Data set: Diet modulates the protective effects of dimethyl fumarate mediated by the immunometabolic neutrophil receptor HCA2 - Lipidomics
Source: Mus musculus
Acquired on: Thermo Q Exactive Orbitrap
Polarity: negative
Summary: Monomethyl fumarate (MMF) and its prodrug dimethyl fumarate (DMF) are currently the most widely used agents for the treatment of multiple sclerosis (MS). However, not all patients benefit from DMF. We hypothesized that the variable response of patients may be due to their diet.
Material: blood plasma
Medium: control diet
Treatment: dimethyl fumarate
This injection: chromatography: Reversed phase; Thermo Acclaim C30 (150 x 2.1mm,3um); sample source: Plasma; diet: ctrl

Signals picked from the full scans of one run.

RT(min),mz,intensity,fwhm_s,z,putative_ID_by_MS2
9.69,746.5140,1.1e7,16,1,
9.69,740.5244,7.2e6,13,1,PE 36:3; C41H76NO8P [M-H]-
9.69,911.5649,1.3e6,17,1,
9.74,854.5917,1.9e7,30,1,
9.74,810.5666,4.6e6,16,1,
9.74,794.5703,1.5e6,30,1,
9.74,1021.5244,1.3e6,16,1,
9.74,756.5192,1.3e6,16,1,
9.79,772.5299,2.5e6,12,1,
9.79,922.5802,1.1e6,27,-,C48H86NNaO12P-
9.79,782.5341,9.0e5,16,1,
9.85,861.5511,5.9e7,16,1,
9.85,840.5774,1.2e7,16,1,PC 37:4; C45H82NO8P [M+HCOO]-
9.85,851.6298,1.6e6,16,1,
9.85,780.5559,1.2e6,16,1,
9.85,1645.1274,1.1e6,13,1,
9.85,964.5525,9.5e5,23,-,
9.89,929.5389,4.4e6,16,1,
9.89,997.5262,1.5e6,13,1,
9.89,810.5304,1.1e6,13,1,
9.89,908.5645,1.0e6,16,1,C47H84NNaO12P-
9.96,709.5534,7.0e6,13,1,
9.96,777.5406,1.0e6,11,-,
10.01,748.5301,3.8e6,30,1,C43H75NO7P-
10.01,848.5464,2.7e6,17,1,
10.01,764.5251,1.4e6,13,1,C43H76NO8P [M-H]-
10.07,786.5670,2.4e6,16,1,C43H81NO9P-
10.11,812.5833,1.4e7,16,1,
10.11,752.5613,1.9e6,16,1,
10.11,880.5697,1.1e6,13,1,
10.18,816.5779,3.0e7,16,1,PC 35:2; C43H82NO8P [M+HCOO]-
10.18,838.5980,1.1e7,17,1,
10.18,722.5146,9.5e6,17,1,C41H74NO7P [M-H]-
10.18,756.5562,3.7e6,16,1,C42H79NO8P-
10.18,842.5927,3.6e6,20,1,PC 37:3; C45H84NO8P [M+HCOO]-
10.18,884.5649,3.0e6,16,-,C45H84NNaO12P-
10.18,952.5521,1.6e6,16,1,
10.18,906.5854,1.1e6,13,1,C48H86NNaO11P-
10.18,790.5031,1.1e6,13,1,
10.18,1020.5395,8.5e5,16,-,
10.23,473.4004,2.8e7,14,1,C31H53O3-
10.23,519.4059,2.6e6,14,-,
10.23,774.5311,1.4e6,13,1,
10.23,752.5248,8.7e5,10,-,C42H76NO8P [M-H]-
10.29,1082.5552,1.2e6,24,1,
10.29,1650.1754,9.7e5,13,1,
10.35,878.5934,1.6e8,18,1,PC 40:6; C48H84NO8P [M+HCOO]-
10.35,946.5802,1.0e7,14,1,C50H86NNaO12P-
10.35,1712.1844,8.3e6,11,1,
10.35,819.5745,5.8e6,11,1,
10.35,1780.1709,3.1e6,14,-,
10.35,1014.5678,3.1e6,21,1,
10.35,904.6077,2.2e6,14,1,
10.35,1782.1778,2.0e6,14,-,
10.35,892.6080,1.9e6,18,1,
10.35,1849.1611,1.3e6,14,1,
10.35,868.5652,9.4e5,14,1,
10.35,1721.1598,8.3e5,14,1,
10.39,778.5617,4.2e7,18,1,
10.39,887.5657,9.8e6,15,1,PI 38:3; C47H85O13P [M-H]-
10.39,775.5985,8.9e6,15,1,SM 36:1;O2; C41H83N2O6P [M+HCOO]-
10.39,718.5402,7.5e6,18,1,
10.39,788.5823,5.8e6,15,1,
10.39,1612.1512,3.7e6,15,1,
10.39,715.5765,2.1e6,15,1,C40H80N2O6P-
10.39,1452.8580,1.8e6,18,1,
10.39,582.5109,1.6e6,15,1,
10.39,846.5485,1.5e6,15,1,
10.39,1680.1406,1.3e6,15,1,
10.39,728.5607,8.8e5,18,1,
10.46,824.5452,1.2e7,17,1,
10.46,1706.1564,1.4e6,15,1,
10.46,815.6009,1.0e6,15,-,
10.53,1638.1670,4.2e6,17,1,
10.53,1538.1362,3.2e6,15,1,
10.53,698.5140,2.5e6,15,1,
10.53,1426.8420,2.2e6,15,1,
10.53,2298.7067,1.0e6,11,-,
10.53,2397.7356,9.2e5,11,1,
10.53,1584.1197,8.9e5,17,1,
10.59,804.5776,3.5e8,18,1,
10.59,744.5559,4.9e7,18,1,
10.59,1564.1527,3.4e7,15,1,
10.59,1632.1384,6.3e6,18,1,
10.59,2323.7206,5.7e6,15,1,
10.59,818.5936,3.4e6,14,1,
10.59,724.5299,1.9e6,18,1,C41H76NO7P [M-H]-
10.59,794.5457,1.2e6,15,1,
10.59,848.6031,8.0e5,18,1,
10.59,745.5040,8.0e5,18,1,
10.64,872.5644,9.9e6,18,1,
10.64,899.5661,3.6e6,14,1,PI 39:4; C48H85O13P [M-H]-
10.64,2391.7071,2.2e6,18,1,
10.64,940.5516,1.8e6,22,1,
10.64,1700.1279,1.7e6,18,1,
10.64,2349.7367,8.4e5,14,1,
10.71,1590.1671,4.3e6,18,1,
10.71,1658.1560,1.3e6,14,1,
10.76,1614.1674,1.2e7,15,1,
10.76,1478.8725,4.7e6,15,1,
10.76,1682.1571,2.2e6,18,1,
10.76,827.6286,1.4e6,15,1,SM 40:3;O2; C45H87N2O6P [M+HCOO]-
10.76,2400.7522,1.0e6,15,1,
10.83,854.5932,4.0e8,18,1,PC 38:4; C46H84NO8P [M+HCOO]-
10.83,794.5714,3.6e7,18,1,
10.83,1664.1850,3.4e7,18,1,
10.83,800.5459,7.6e6,14,1,
10.83,790.5407,6.3e6,18,1,PE 40:6; C45H78NO8P [M-H]-
10.83,2473.7647,4.8e6,14,1,
10.83,868.6068,4.1e6,18,1,PC 38:4; C46H84NO8P [M+CH3COO]-
10.83,2423.7498,1.9e6,14,1,
10.83,2449.7661,1.1e6,14,1,
10.83,801.6106,1.0e6,18,1,C43H85N2O6P [M+HCOO]-
10.83,898.6190,9.6e5,18,1,
10.83,2491.7361,8.1e5,18,1,
10.83,2452.7772,8.0e5,24,-,
10.89,922.5799,1.2e7,22,1,C48H86NNaO12P-
10.89,1732.1710,5.1e6,18,1,
10.89,1690.1988,1.7e6,18,1,
10.89,844.5647,1.4e6,22,1,
10.89,854.6623,1.4e6,14,1,
10.89,2541.7501,1.3e6,14,1,
10.89,854.7034,8.1e5,14,1,
10.94,880.6073,1.3e7,21,1,
10.94,833.5547,2.9e6,14,1,
10.94,1800.1573,1.7e6,14,1,
11.00,1452.8572,1.4e6,13,1,
11.00,1708.1712,1.2e6,24,1,
11.00,748.5313,9.0e5,13,-,
11.06,1640.1830,8.1e6,17,1,
11.06,887.5653,3.7e6,14,1,PI 38:3; C47H85O13P [M-H]-
11.06,2426.7684,3.1e6,13,1,
11.06,716.5239,2.8e6,17,1,PE 34:1; C39H76NO8P [M-H]-
11.06,853.6453,2.4e6,14,-,
11.11,844.6068,7.1e6,19,1,PC 36:2; C44H84NO8P [M+CH3COO]-
11.11,830.6758,4.4e6,19,1,
11.11,830.5279,3.2e6,19,1,
11.11,820.5633,2.0e6,28,1,
11.11,1590.1685,1.1e6,22,1,
11.17,830.5936,7.1e8,19,1,PC 36:2; C44H84NO8P [M+HCOO]-
11.17,1616.1838,8.9e7,16,1,
11.17,770.5712,8.1e7,19,1,
11.17,2401.7666,1.5e7,19,1,
11.17,874.6170,1.6e6,19,1,
11.17,1630.1988,1.1e6,15,1,
11.17,266.9806,8.6e5,12,-,
11.22,1684.1719,7.3e6,25,1,
11.22,2469.7514,2.4e6,22,1,
11.22,742.5383,1.5e6,18,1,
11.26,898.5799,1.2e7,31,1,
11.26,862.5968,1.3e6,22,1,
11.32,766.5404,3.2e7,15,1,
11.32,1552.1321,4.3e6,12,1,
11.32,2337.7144,8.6e5,12,1,
11.36,863.5655,3.7e6,16,1,PI 36:1; C45H85O13P [M-H]-
11.36,834.5659,3.5e6,16,1,
11.36,1752.1580,1.9e6,21,1,
11.36,834.5270,1.9e6,16,1,
11.36,1621.1163,1.2e6,12,1,
11.42,1466.8738,1.8e6,16,1,
11.42,1820.1461,8.7e5,19,1,
11.47,808.5521,5.1e6,16,1,
11.47,966.5680,3.6e6,22,1,
11.47,892.6089,2.3e6,16,1,PC 41:6; C49H86NO8P [M+HCOO]-
11.47,1034.5562,1.9e6,18,1,
11.52,471.3848,1.4e6,12,1,
11.52,1102.5433,1.1e6,16,1,
11.52,1498.9011,1.0e6,15,1,
11.58,762.5672,7.8e5,18,1,
11.62,742.5413,2.7e7,16,1,
11.62,810.5287,3.7e6,16,1,
11.62,840.6140,2.0e6,19,1,
11.62,878.5159,1.6e6,12,1,
11.62,1440.8595,1.4e6,19,1,
11.62,946.5031,9.5e5,12,1,
11.67,750.5458,1.2e6,16,1,
11.67,866.6276,1.1e6,20,1,
11.67,906.6247,1.0e6,16,1,
11.72,880.6085,1.0e7,17,1,
11.72,818.5938,5.3e6,20,1,
11.72,864.6132,2.2e6,20,1,
11.72,948.5961,1.1e6,17,1,
11.72,1642.2025,1.0e6,14,1,
11.72,1554.1477,8.6e5,14,1,
11.79,856.6093,7.3e7,20,1,PC 38:3; C46H86NO8P [M+HCOO]-
11.79,774.5460,1.7e7,18,1,C45H77NO7P-
11.79,924.5966,7.4e6,23,1,
11.79,796.5877,5.8e6,20,1,C45H84NO8P [M-H]-
11.79,992.5842,3.1e6,26,1,
11.79,1668.2173,2.4e6,14,1,
11.79,1736.2038,1.6e6,14,1,
11.79,1804.1899,1.1e6,14,1,
11.79,1586.1526,9.7e5,11,1,
11.86,784.5518,2.0e6,17,1,
11.86,842.5341,1.8e6,14,1,
11.86,1060.5720,1.4e6,31,1,
11.86,841.6470,8.0e5,17,1,C47H90N2O8P-
11.91,810.5673,2.5e6,16,1,
11.91,838.5989,1.4e6,16,1,
11.91,834.6046,8.0e5,20,1,
